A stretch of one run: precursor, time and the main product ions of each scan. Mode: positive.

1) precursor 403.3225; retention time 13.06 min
{113.067, 731}, {134.100, 756}, {138.089, 654}, {226.953, 667}, {227.031, 654}, {271.163, 680}, {357.202, 667}, {401.219, 846}, {401.261, 667}, {401.301, 1000}

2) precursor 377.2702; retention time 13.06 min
{109.106, 289}, {110.083, 295}, {173.014, 309}, {193.086, 289}, {216.176, 356}, {239.081, 302}, {257.155, 315}, {265.737, 322}, {307.139, 349}, {375.245, 1000}

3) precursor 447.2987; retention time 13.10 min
{177.087, 570}, {303.164, 346}, {361.275, 545}, {389.224, 468}, {392.243, 365}, {429.254, 378}, {445.246, 365}, {445.278, 1000}, {445.323, 794}, {445.368, 429}

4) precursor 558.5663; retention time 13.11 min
{158.964, 209}, {218.916, 193}, {226.951, 1000}, {226.997, 187}, {243.935, 180}, {251.124, 267}, {265.152, 187}, {349.032, 180}, {366.897, 232}, {555.398, 241}

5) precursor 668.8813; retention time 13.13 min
{117.089, 333}, {158.966, 302}, {226.950, 1000}, {235.138, 229}, {273.162, 225}, {294.937, 302}, {339.685, 233}, {362.923, 496}, {430.905, 488}, {566.894, 384}

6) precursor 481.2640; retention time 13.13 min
{111.092, 509}, {129.163, 426}, {151.146, 454}, {161.125, 463}, {277.074, 528}, {282.133, 500}, {461.288, 444}, {479.280, 1000}, {479.357, 806}, {481.263, 833}

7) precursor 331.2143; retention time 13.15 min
{93.087, 978}, {107.062, 1000}, {118.086, 893}, {172.109, 723}, {221.046, 638}, {273.160, 617}, {275.110, 872}, {275.161, 595}, {329.154, 787}, {329.199, 765}

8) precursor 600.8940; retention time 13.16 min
{157.828, 66}, {158.964, 202}, {226.952, 1000}, {346.955, 54}, {362.926, 336}, {430.916, 241}, {465.215, 57}, {496.945, 56}, {498.903, 144}, {530.531, 78}

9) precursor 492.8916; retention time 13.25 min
{115.080, 732}, {155.946, 573}, {205.048, 598}, {220.937, 1000}, {268.956, 561}, {288.915, 890}, {290.923, 585}, {337.887, 573}, {400.870, 659}, {491.331, 610}

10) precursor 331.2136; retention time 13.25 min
{123.038, 249}, {123.084, 265}, {148.118, 260}, {152.066, 270}, {158.925, 395}, {186.928, 308}, {190.881, 303}, {263.891, 297}, {313.161, 270}, {331.209, 1000}

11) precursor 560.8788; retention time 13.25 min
{167.038, 448}, {204.217, 500}, {220.941, 500}, {233.945, 440}, {275.084, 483}, {285.941, 517}, {288.922, 1000}, {354.866, 422}, {444.764, 422}, {559.361, 491}

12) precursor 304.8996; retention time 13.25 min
{136.041, 336}, {144.979, 359}, {219.092, 336}, {222.909, 366}, {223.911, 443}, {239.028, 328}, {249.137, 336}, {254.919, 466}, {261.179, 382}, {303.177, 1000}

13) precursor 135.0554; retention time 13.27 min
{63.845, 248}, {88.371, 266}, {98.372, 46}, {105.967, 147}, {120.076, 404}, {121.085, 1000}

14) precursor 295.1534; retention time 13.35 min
{116.033, 264}, {126.978, 264}, {133.046, 315}, {140.919, 567}, {158.927, 1000}, {174.940, 320}, {193.931, 264}, {194.949, 287}, {214.916, 624}, {219.923, 315}

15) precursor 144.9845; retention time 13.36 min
{61.926, 385}, {98.963, 231}, {102.896, 275}, {103.955, 439}, {105.065, 363}, {115.976, 176}, {116.942, 187}, {121.968, 1000}, {128.951, 374}

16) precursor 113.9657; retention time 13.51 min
{114.090, 1000}

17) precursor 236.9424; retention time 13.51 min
{97.970, 491}, {132.052, 455}, {135.056, 573}, {152.957, 409}, {173.921, 418}, {177.910, 427}, {181.914, 409}, {183.912, 1000}, {199.927, 482}, {217.084, 455}

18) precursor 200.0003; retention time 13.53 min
{120.956, 402}, {122.948, 434}, {138.964, 631}, {139.944, 385}, {140.960, 639}, {150.961, 459}, {151.980, 508}, {158.950, 377}, {174.975, 1000}, {192.992, 410}

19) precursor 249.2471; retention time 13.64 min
{113.967, 296}, {115.056, 290}, {127.115, 340}, {134.951, 321}, {135.054, 1000}, {136.060, 346}, {153.061, 327}, {172.922, 549}, {175.151, 284}, {234.105, 302}

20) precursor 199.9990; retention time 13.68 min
{116.975, 583}, {122.946, 633}, {123.082, 417}, {123.958, 396}, {138.963, 957}, {140.962, 834}, {156.964, 1000}, {158.968, 496}, {174.970, 885}, {185.955, 439}

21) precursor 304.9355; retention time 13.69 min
{131.006, 521}, {151.107, 542}, {195.111, 585}, {220.068, 447}, {220.857, 564}, {226.953, 458}, {227.890, 1000}, {242.924, 511}, {250.910, 553}, {263.912, 511}

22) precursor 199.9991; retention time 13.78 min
{113.964, 519}, {117.937, 344}, {122.959, 331}, {138.963, 875}, {139.949, 550}, {139.966, 331}, {156.969, 1000}, {158.972, 337}, {174.980, 556}, {176.974, 494}

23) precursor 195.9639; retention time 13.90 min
{96.946, 273}, {105.073, 255}, {116.974, 248}, {120.953, 1000}, {120.991, 224}, {136.919, 267}, {146.977, 236}, {156.961, 658}, {170.959, 255}, {174.976, 559}

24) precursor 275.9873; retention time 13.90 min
{135.062, 482}, {150.965, 555}, {160.986, 455}, {164.914, 473}, {182.935, 473}, {191.940, 436}, {200.947, 436}, {203.940, 482}, {214.922, 436}, {234.951, 1000}

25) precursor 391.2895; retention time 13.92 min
{134.986, 272}, {149.019, 1000}, {167.006, 512}, {204.877, 368}, {250.892, 352}, {278.232, 224}, {300.892, 272}, {318.850, 232}, {320.921, 408}, {331.073, 264}

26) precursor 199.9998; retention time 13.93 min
{87.936, 345}, {114.953, 279}, {122.947, 515}, {122.976, 315}, {138.963, 509}, {139.948, 503}, {140.959, 309}, {152.964, 364}, {156.970, 582}, {174.971, 1000}

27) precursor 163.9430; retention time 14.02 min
{106.073, 640}, {120.027, 900}, {120.081, 760}, {130.069, 1000}, {134.097, 860}, {146.899, 460}, {153.968, 420}

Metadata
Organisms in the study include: Acropora, Porites
MS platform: maXis
Study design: Coral holobionts on remote reef islands were sampled along transects across the interface with competing algae or other corals. Samples A to E run from coral, through the interaction zone, into the competitor. The study tests how self versus non-self interactions change the coral metabolome.
Method: maXis qTOF positive mode
Material: coral or algae tissue disc
Transect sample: D
Setting: Malden island
Extract: 70% methanol
Project: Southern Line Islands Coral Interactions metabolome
